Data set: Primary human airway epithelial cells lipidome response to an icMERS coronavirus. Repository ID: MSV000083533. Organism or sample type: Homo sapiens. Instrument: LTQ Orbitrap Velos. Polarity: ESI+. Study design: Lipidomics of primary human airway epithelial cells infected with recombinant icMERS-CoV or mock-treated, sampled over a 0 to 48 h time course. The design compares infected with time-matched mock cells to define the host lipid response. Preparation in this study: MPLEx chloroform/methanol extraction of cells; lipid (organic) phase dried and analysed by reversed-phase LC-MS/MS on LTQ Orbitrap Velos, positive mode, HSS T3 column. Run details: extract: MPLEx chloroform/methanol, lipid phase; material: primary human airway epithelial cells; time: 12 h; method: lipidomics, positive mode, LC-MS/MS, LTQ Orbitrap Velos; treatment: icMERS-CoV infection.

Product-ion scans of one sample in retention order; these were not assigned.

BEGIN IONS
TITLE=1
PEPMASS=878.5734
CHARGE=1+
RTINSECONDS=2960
287.022 20
476.464 20
596.426 21
601.072 20
668.686 19
736.718 18
761.697 23
766.886 29
784.650 20
793.738 82
798.565 33
818.781 23
860.692 100
861.872 57
END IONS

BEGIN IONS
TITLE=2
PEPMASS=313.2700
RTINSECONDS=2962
81.063 24
95.084 27
109.129 24
123.143 15
125.142 8
151.141 7
151.937 2
165.217 5
201.182 3
217.152 3
239.242 97
257.281 100
295.290 14
296.312 2
END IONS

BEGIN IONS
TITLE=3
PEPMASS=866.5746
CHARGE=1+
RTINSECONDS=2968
485.408 22
552.840 73
553.712 98
659.758 24
681.806 49
735.750 26
751.898 28
779.703 56
781.687 21
790.747 21
806.951 36
808.654 33
848.666 100
849.696 59
END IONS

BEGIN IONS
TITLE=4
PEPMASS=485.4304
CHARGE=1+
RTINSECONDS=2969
106.913 21
109.101 31
135.080 46
141.067 27
149.059 100
233.116 35
364.723 30
365.301 70
429.051 28
466.502 31
END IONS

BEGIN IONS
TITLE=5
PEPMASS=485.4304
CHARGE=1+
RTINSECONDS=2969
228.267 7
365.409 11
367.389 10
387.438 15
397.388 8
425.439 18
427.353 13
439.314 9
443.480 6
450.477 11
457.515 8
466.535 20
467.486 100
468.436 46
END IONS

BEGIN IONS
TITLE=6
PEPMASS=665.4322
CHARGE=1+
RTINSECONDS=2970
149.059 20
184.073 80
185.077 16
186.078 10
423.172 15
439.205 15
441.179 9
479.234 57
497.243 50
535.296 72
541.473 8
553.305 13
591.359 100
647.422 98
END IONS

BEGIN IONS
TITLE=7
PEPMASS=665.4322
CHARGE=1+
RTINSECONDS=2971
540.637 1
541.599 2
553.425 3
591.495 10
609.484 36
647.558 100
648.477 4
END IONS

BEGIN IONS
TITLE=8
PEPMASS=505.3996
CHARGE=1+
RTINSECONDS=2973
245.279 8
248.098 9
323.264 8
383.271 9
393.224 11
447.521 10
453.727 11
459.454 23
463.359 8
469.545 9
486.659 8
487.545 100
488.575 27
497.012 12
END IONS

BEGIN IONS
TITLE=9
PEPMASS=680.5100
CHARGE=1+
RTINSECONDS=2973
125.000 3
184.073 100
185.077 28
186.077 14
END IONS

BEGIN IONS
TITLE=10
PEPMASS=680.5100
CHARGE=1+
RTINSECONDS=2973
184.042 100
185.032 29
186.060 11
662.652 2
663.570 1
END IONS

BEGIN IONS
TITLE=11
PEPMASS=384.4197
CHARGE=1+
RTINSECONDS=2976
212.213 40
248.312 4
268.338 6
300.303 5
356.419 11
366.374 100
367.331 10
END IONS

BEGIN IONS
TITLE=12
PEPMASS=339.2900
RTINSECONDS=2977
81.090 14
83.111 9
95.098 21
97.126 14
107.145 6
111.113 9
121.114 16
123.083 8
135.070 21
139.116 5
177.229 7
247.304 40
265.317 100
321.371 18
END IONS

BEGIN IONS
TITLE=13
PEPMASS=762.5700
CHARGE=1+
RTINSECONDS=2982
184.051 100
185.004 20
186.070 6
496.484 4
522.598 5
575.694 12
576.792 11
577.585 93
603.748 4
621.687 67
702.722 5
704.621 60
744.726 40
745.667 5
END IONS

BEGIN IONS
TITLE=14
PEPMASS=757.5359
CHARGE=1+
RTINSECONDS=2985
95.085 5
97.101 4
98.985 3
109.101 4
135.116 4
155.010 29
184.073 100
185.076 14
186.078 4
195.002 11
247.241 5
265.252 11
339.289 40
739.518 3
END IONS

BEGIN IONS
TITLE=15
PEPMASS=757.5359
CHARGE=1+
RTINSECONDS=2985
184.077 9
185.140 3
339.316 100
340.281 2
419.318 10
503.301 4
529.668 2
579.141 3
585.669 3
665.706 4
683.630 14
698.729 5
739.743 79
740.491 3
END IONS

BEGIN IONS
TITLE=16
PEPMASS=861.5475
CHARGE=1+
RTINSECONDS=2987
497.337 13
518.592 20
519.565 95
536.689 27
537.652 88
575.653 16
601.624 100
676.725 18
699.672 13
729.655 21
730.588 35
826.769 11
843.629 79
844.726 51
END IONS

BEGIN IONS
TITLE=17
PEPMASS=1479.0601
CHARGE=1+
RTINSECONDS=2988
600.686 64
678.794 25
701.716 100
704.720 38
705.524 46
750.640 22
800.629 30
985.702 49
999.042 36
1219.816 25
1234.812 44
1376.927 72
1437.524 30
1447.243 37
END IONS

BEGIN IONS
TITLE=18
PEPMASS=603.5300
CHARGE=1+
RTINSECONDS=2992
135.074 9
247.253 27
265.247 100
319.375 13
320.305 12
321.322 48
340.310 25
341.333 21
346.409 18
529.614 27
547.664 11
584.900 9
585.614 39
586.617 10
END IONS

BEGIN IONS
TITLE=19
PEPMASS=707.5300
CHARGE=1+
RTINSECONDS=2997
125.000 3
184.073 100
185.077 34
186.077 25
187.081 3
END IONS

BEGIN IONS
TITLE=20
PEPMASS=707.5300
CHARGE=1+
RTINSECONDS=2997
184.025 100
185.007 38
186.013 25
187.006 3
496.411 1
615.691 1
688.650 1
689.568 2
END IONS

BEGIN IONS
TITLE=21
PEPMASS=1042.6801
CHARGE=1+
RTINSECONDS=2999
498.510 11
536.675 9
537.538 5
538.639 24
556.557 100
557.596 8
699.674 5
718.105 11
718.763 22
729.771 8
862.690 12
880.739 43
1007.833 5
1024.902 100
END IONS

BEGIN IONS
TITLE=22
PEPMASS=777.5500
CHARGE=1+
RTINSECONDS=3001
184.047 73
339.320 50
340.331 78
341.337 32
497.462 12
523.613 16
591.640 10
592.729 21
679.713 11
717.978 11
718.698 19
741.879 17
759.654 100
760.617 17
END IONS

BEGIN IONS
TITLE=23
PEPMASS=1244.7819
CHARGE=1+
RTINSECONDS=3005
548.362 13
554.640 24
619.612 16
630.017 18
684.886 8
817.147 8
836.214 24
879.963 12
981.612 14
1041.746 27
1042.401 17
1120.743 12
1151.060 34
1227.002 100
END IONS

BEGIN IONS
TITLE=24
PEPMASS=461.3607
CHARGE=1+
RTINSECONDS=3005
99.090 44
141.091 87
149.029 10
155.137 48
167.010 9
289.082 82
303.091 71
307.203 94
321.200 100
387.381 5
405.383 11
425.392 5
443.466 52
444.333 11
END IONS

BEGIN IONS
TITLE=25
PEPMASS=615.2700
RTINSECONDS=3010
239.239 17
240.275 8
241.248 9
300.338 2
327.296 1
340.129 4
341.055 6
342.034 9
358.330 4
415.385 4
555.505 2
596.480 10
597.546 35
598.320 100
END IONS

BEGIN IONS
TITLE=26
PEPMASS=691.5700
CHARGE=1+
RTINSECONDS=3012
184.040 100
185.024 29
186.013 11
672.737 4
673.685 17
674.574 1
END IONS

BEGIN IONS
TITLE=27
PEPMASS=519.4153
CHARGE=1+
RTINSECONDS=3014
235.168 5
257.282 9
263.247 4
264.279 100
265.287 55
266.240 4
311.215 11
463.311 8
483.416 8
487.652 3
491.569 5
500.749 6
501.527 60
502.544 10
END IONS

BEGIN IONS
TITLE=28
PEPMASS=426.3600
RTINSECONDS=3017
93.070 10
107.027 79
109.078 8
111.149 6
135.038 41
136.049 36
137.090 80
338.400 8
367.444 6
369.904 9
380.467 79
391.338 8
408.495 100
409.405 44
END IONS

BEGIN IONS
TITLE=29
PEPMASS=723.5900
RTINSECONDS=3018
125.000 3
184.073 100
185.077 25
186.077 10
540.475 9
664.466 1
END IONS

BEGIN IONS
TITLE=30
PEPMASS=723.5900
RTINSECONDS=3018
184.092 100
185.021 24
186.035 6
664.581 13
704.654 5
705.653 7
706.665 2
END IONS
